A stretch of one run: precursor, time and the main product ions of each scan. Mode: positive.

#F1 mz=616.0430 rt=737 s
- 169.1254: 31.9
- 192.9988: 76.9
- 206.9661: 37.7
- 249.1854: 34.8
- 265.1483: 33.3
- 267.2227: 36.2
- 274.2278: 46.4
- 315.2295: 43.5
- 360.9368: 39.1
- 363.1429: 33.3
- 404.9562: 85.5
- 437.1095: 47.8
- 575.3290: 36.2
- 582.3975: 100.0

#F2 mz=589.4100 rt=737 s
- 176.0506: 46.3
- 199.1505: 46.3
- 239.1794: 66.5
- 278.1829: 48.4
- 293.1552: 48.4
- 335.1092: 74.5
- 369.4407: 76.6
- 399.4495: 50.4
- 407.2952: 68.5
- 548.3704: 48.4
- 549.2577: 44.3
- 573.5989: 56.4
- 574.1014: 74.5
- 589.4029: 100.0

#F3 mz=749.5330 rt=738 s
- 151.0749: 2.3
- 205.0812: 1.1
- 232.1337: 1.1
- 402.2395: 1.1
- 431.0412: 1.0
- 498.9792: 1.3
- 560.8549: 1.1
- 578.4077: 1.3
- 585.9476: 2.0
- 622.4033: 1.1
- 643.4713: 1.3
- 699.4005: 2.4
- 706.4203: 1.1
- 749.5424: 100.0

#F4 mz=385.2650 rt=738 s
- 119.0909: 61.9
- 125.1310: 48.8
- 134.0766: 80.7
- 179.1502: 60.1
- 182.9980: 46.9
- 189.0252: 46.9
- 227.0924: 52.5
- 242.1948: 50.7
- 257.1353: 50.7
- 313.1942: 88.2
- 325.3006: 93.8
- 335.2711: 54.4
- 368.2507: 68.6
- 368.2648: 100.0

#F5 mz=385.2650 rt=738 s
- 134.1031: 77.4
- 147.1068: 45.3
- 157.1098: 62.3
- 164.9354: 64.2
- 215.0428: 52.9
- 219.2102: 52.9
- 278.1010: 45.3
- 311.1757: 100.0
- 314.2026: 88.7
- 324.0919: 45.3
- 340.2639: 45.3
- 345.2572: 52.9
- 367.1323: 64.2
- 368.2819: 74.3

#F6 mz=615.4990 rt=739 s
- 169.9608: 34.1
- 178.1258: 58.8
- 199.9513: 41.2
- 235.1858: 100.0
- 278.1438: 35.3
- 278.1837: 75.3
- 279.1825: 71.8
- 297.2300: 30.6
- 315.1396: 40.0
- 330.6992: 61.2
- 441.7403: 34.1
- 473.2714: 35.3
- 490.2885: 32.9
- 497.3170: 44.7

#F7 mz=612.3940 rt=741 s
- 87.0457: 37.1
- 89.0610: 91.9
- 90.0654: 21.8
- 97.1010: 35.5
- 127.1541: 37.1
- 133.0914: 100.0
- 134.0929: 21.0
- 177.1132: 67.7
- 181.1395: 22.6
- 315.0776: 23.4
- 321.2096: 21.8
- 352.9506: 21.0
- 417.4268: 21.8
- 551.4599: 21.8

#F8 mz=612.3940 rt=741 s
- 85.1016: 24.4
- 89.0591: 21.4
- 133.0872: 100.0
- 177.0382: 52.4
- 177.1102: 42.8
- 222.1421: 24.4
- 313.3220: 80.4
- 324.1846: 17.3
- 357.3423: 86.4
- 402.2807: 33.3
- 479.2295: 22.6
- 572.3233: 41.7
- 577.5328: 17.3
- 596.4633: 23.8

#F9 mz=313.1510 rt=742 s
- 80.9512: 22.5
- 93.0692: 16.3
- 150.0665: 17.5
- 175.0802: 21.9
- 189.0492: 43.3
- 189.0573: 100.0
- 206.0893: 16.9
- 206.1036: 23.8
- 213.0616: 18.8
- 237.0920: 18.2
- 238.1365: 40.7
- 243.0863: 20.7
- 272.1445: 16.9
- 283.2177: 23.8

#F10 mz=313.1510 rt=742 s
- 148.0917: 12.8
- 169.1068: 22.5
- 175.0384: 9.6
- 184.1129: 9.6
- 189.0558: 100.0
- 189.0627: 35.9
- 205.0811: 9.3
- 205.0902: 28.6
- 213.0841: 13.6
- 229.0811: 30.0
- 241.9771: 9.3
- 286.2021: 13.9
- 297.1638: 9.3
- 298.1617: 18.2

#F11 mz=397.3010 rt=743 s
- 81.0704: 44.2
- 187.1019: 48.1
- 213.1691: 44.2
- 241.1967: 48.1
- 245.1205: 69.2
- 253.1387: 57.7
- 266.1159: 51.9
- 277.1106: 40.4
- 281.1458: 100.0
- 297.2133: 36.5
- 312.9217: 59.6
- 337.1928: 36.5
- 338.1367: 42.3
- 361.2773: 69.2

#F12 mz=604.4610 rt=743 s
- 71.0883: 38.6
- 85.0673: 49.1
- 104.1057: 35.1
- 226.2479: 35.1
- 251.1040: 38.6
- 292.1474: 100.0
- 320.0900: 42.1
- 328.0536: 40.3
- 337.1696: 35.1
- 376.3175: 36.9
- 389.2484: 35.1
- 389.8224: 47.4
- 558.2614: 36.9
- 586.4125: 77.2

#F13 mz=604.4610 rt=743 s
- 140.0692: 32.1
- 187.1115: 32.1
- 218.1273: 33.3
- 234.9444: 35.9
- 275.1323: 39.8
- 321.2354: 44.9
- 376.3224: 28.2
- 394.3153: 62.8
- 416.7718: 30.8
- 461.3042: 53.8
- 522.9680: 100.0
- 545.3235: 32.1
- 573.2420: 32.1
- 593.9843: 39.8

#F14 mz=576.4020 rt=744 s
- 107.0770: 13.9
- 184.8967: 12.1
- 188.0389: 9.2
- 273.1653: 9.2
- 289.1837: 9.9
- 304.9843: 11.0
- 335.1653: 35.4
- 335.1781: 23.9
- 336.1712: 100.0
- 337.1586: 10.3
- 337.1873: 11.0
- 407.3668: 11.7
- 516.3053: 24.2
- 535.2198: 10.6

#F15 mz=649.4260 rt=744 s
- 210.9923: 9.1
- 233.1591: 5.3
- 366.2340: 5.1
- 462.9067: 6.6
- 473.2548: 8.4
- 478.3318: 6.8
- 558.2255: 6.3
- 578.0695: 5.6
- 606.3753: 8.6
- 608.4048: 8.4
- 609.3948: 5.1
- 609.4104: 7.1
- 645.3941: 9.1
- 649.4307: 100.0

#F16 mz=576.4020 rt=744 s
- 123.1199: 11.6
- 247.0580: 9.2
- 264.1691: 28.8
- 283.0531: 9.8
- 323.1789: 8.6
- 329.1309: 8.3
- 333.2465: 15.4
- 335.1436: 8.6
- 335.1667: 100.0
- 336.1674: 76.3
- 337.1711: 10.4
- 359.2076: 8.6
- 370.7292: 9.8
- 489.2082: 10.4

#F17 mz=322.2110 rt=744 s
- 83.0883: 31.8
- 160.1176: 45.5
- 183.1006: 36.4
- 218.1420: 45.5
- 233.1566: 62.1
- 263.1419: 56.1
- 266.0152: 40.9
- 279.2296: 33.3
- 280.2047: 42.4
- 281.0593: 100.0
- 282.1489: 47.0
- 283.2562: 36.4
- 304.2629: 45.5
- 305.0704: 34.8

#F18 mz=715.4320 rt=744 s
- 117.0936: 2.1
- 123.1253: 1.4
- 219.1166: 1.1
- 342.0821: 1.0
- 384.1880: 1.2
- 409.2261: 1.4
- 513.3635: 1.2
- 527.3301: 2.8
- 575.5130: 1.1
- 653.3141: 1.8
- 670.3733: 1.9
- 675.3915: 1.4
- 675.4097: 1.1
- 715.4398: 100.0

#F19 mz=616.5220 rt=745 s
- 97.0185: 4.3
- 112.0911: 5.5
- 266.2521: 2.9
- 279.1369: 2.8
- 301.1803: 3.8
- 328.9663: 5.4
- 409.9955: 3.0
- 437.3038: 2.9
- 445.3812: 6.3
- 459.2650: 3.1
- 487.9541: 2.9
- 511.2917: 3.1
- 611.9255: 3.0
- 616.5305: 100.0

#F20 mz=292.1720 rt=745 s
- 91.0526: 89.2
- 161.0145: 37.5
- 164.0534: 50.0
- 169.1022: 46.4
- 173.0318: 50.0
- 203.0464: 44.6
- 206.1006: 42.9
- 207.1121: 78.6
- 234.1090: 67.9
- 249.1540: 50.0
- 251.0446: 62.5
- 262.0804: 100.0
- 277.0861: 44.6
- 277.0966: 91.1

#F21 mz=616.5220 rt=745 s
- 156.0524: 53.7
- 231.0308: 40.7
- 302.0826: 40.7
- 306.2435: 38.9
- 371.1503: 63.0
- 385.1267: 38.9
- 415.3152: 51.9
- 439.2899: 53.7
- 459.3100: 100.0
- 517.1473: 44.4
- 529.2847: 38.9
- 549.4319: 96.3
- 553.3137: 53.7
- 571.3163: 42.6

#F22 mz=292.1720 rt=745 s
- 91.0579: 37.9
- 153.0694: 36.3
- 161.1257: 36.3
- 163.8838: 36.3
- 182.1047: 36.3
- 207.1044: 100.0
- 208.1013: 34.9
- 211.1445: 39.4
- 234.1288: 34.9
- 237.1265: 36.3
- 251.0468: 42.4
- 262.1720: 68.2
- 263.0730: 47.0
- 275.1296: 57.6

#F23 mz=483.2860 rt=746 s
- 133.0848: 100.0
- 196.1417: 45.1
- 209.1496: 87.8
- 209.1617: 84.1
- 224.1783: 62.2
- 312.2051: 32.9
- 315.7422: 53.7
- 329.1674: 90.2
- 343.1587: 48.8
- 357.1661: 50.0
- 373.3210: 31.7
- 420.2061: 40.2
- 432.2470: 32.9
- 443.3094: 52.4

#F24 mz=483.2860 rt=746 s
- 89.0605: 36.3
- 90.0605: 23.1
- 133.0859: 20.7
- 133.0975: 34.7
- 159.9781: 23.1
- 178.1342: 100.0
- 237.1678: 22.3
- 259.0610: 24.8
- 316.1695: 22.3
- 343.1878: 25.6
- 357.1687: 33.9
- 369.0135: 27.3
- 442.3115: 24.0
- 455.3153: 31.4

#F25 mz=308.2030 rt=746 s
- 98.9915: 39.0
- 144.0835: 29.3
- 154.0133: 25.6
- 164.0703: 47.6
- 182.0965: 25.6
- 236.1082: 32.9
- 237.1515: 32.9
- 249.2370: 30.5
- 252.1846: 43.9
- 265.1870: 40.3
- 270.2218: 100.0
- 272.2341: 29.3
- 279.1950: 34.2
- 308.2033: 46.3

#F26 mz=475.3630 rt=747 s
- 107.0812: 38.7
- 167.0742: 40.3
- 171.0504: 96.8
- 171.1410: 45.2
- 222.1837: 38.7
- 255.0695: 59.7
- 257.0393: 100.0
- 273.1427: 43.5
- 274.1469: 64.5
- 358.1568: 56.5
- 388.3168: 58.1
- 415.2772: 43.5
- 435.2875: 40.3
- 447.2721: 48.4

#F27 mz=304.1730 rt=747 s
- 122.0734: 59.5
- 126.1066: 100.0
- 136.0776: 42.8
- 136.1142: 50.0
- 147.0761: 52.4
- 152.1123: 45.2
- 208.1088: 69.0
- 221.1246: 57.1
- 232.1153: 57.1
- 270.1053: 45.2
- 290.0814: 59.5
- 290.1927: 57.1
- 291.2051: 45.2
- 304.1729: 54.8

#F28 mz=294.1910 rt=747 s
- 92.0597: 22.6
- 97.0634: 31.1
- 201.0399: 26.4
- 210.1283: 51.9
- 224.1411: 26.4
- 235.0388: 31.1
- 235.1336: 41.5
- 250.1654: 32.1
- 251.1838: 35.8
- 279.2007: 44.3
- 280.1731: 28.3
- 288.9181: 24.5
- 291.7458: 24.5
- 294.1901: 100.0

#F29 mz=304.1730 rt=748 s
- 116.0624: 69.1
- 168.0880: 41.8
- 191.1139: 100.0
- 207.0975: 43.6
- 212.2420: 34.6
- 232.1184: 74.5
- 247.1326: 42.9
- 247.1424: 73.5
- 259.0536: 36.4
- 272.1123: 36.4
- 274.1181: 47.3
- 274.1622: 38.2
- 276.0898: 38.2
- 288.1856: 74.5

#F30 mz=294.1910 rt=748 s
- 80.0216: 21.2
- 95.0889: 29.2
- 105.0730: 21.2
- 111.0396: 22.1
- 140.9936: 24.8
- 177.0908: 23.9
- 185.1249: 25.7
- 210.1255: 100.0
- 211.1471: 46.9
- 251.1328: 23.0
- 251.1652: 31.9
- 265.1323: 52.2
- 279.1407: 22.1
- 294.1950: 24.8

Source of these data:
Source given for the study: cover crops
Preparation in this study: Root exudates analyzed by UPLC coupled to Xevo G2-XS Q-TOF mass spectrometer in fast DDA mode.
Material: root exudate
Project: CoverCrop RootExudates LCMS/MS DDA
MassIVE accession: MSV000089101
